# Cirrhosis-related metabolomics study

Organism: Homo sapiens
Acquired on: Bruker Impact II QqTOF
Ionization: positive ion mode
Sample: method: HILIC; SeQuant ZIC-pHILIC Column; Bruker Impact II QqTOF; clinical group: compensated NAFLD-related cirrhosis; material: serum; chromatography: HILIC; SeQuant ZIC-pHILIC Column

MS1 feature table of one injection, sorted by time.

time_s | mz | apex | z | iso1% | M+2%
113 | 376.259 | 7.3e3 | - | - | -
113 | 645.465 | 6.7e3 | 2 | 77 | -
113 | 572.422 | 6.6e3 | - | - | -
113 | 463.342 | 6.4e3 | - | - | -
113 | 492.363 | 6.2e3 | - | - | -
113 | 514.878 | 6.2e3 | - | - | -
113 | 623.449 | 5.2e3 | - | - | -
113 | 696.495 | 4.9e3 | - | - | -
113 | 612.520 | 4.4e3 | - | - | -
113 | 281.248 | 4.1e3 | - | - | -
113 | 531.357 | 4.0e3 | - | - | -
113 | 317.269 | 4.0e3 | - | - | -
113 | 601.435 | 3.8e3 | - | - | -
113 | 113.060 | 3.4e3 | - | - | -
116 | 602.430 | 2.8e4 | 2 | 59 | -
116 | 646.456 | 2.8e4 | 2 | 54 | -
116 | 520.348 | 2.5e4 | 1 | 37 | -
116 | 668.470 | 2.3e4 | 2 | 61 | -
116 | 675.476 | 2.3e4 | 2 | 71 | -
116 | 624.442 | 2.3e4 | 2 | 73 | -
116 | 653.463 | 2.2e4 | 2 | 78 | -
116 | 573.408 | 2.1e4 | 2 | 60 | -
116 | 617.435 | 2.1e4 | 2 | 60 | -
116 | 697.488 | 2.0e4 | 2 | 71 | -
116 | 704.498 | 2.0e4 | 2 | 68 | -
116 | 719.502 | 1.9e4 | 2 | 71 | -
116 | 748.524 | 1.9e4 | 2 | 61 | -
116 | 588.415 | 1.7e4 | 2 | 49 | -
116 | 661.463 | 1.7e4 | 2 | 57 | -
116 | 639.448 | 1.7e4 | 2 | 63 | -
116 | 544.388 | 1.6e4 | 2 | 50 | -
116 | 726.510 | 1.6e4 | 2 | 75 | -
116 | 632.445 | 1.6e4 | - | - | -
116 | 792.552 | 1.5e4 | 2 | 53 | -
116 | 712.497 | 1.5e4 | 2 | 65 | -
116 | 770.536 | 1.3e4 | 2 | 76 | -
116 | 595.923 | 1.3e4 | 2 | 51 | -
116 | 777.541 | 1.3e4 | 2 | 72 | -
116 | 610.429 | 1.3e4 | 2 | 62 | -
116 | 755.530 | 1.2e4 | 2 | 84 | -
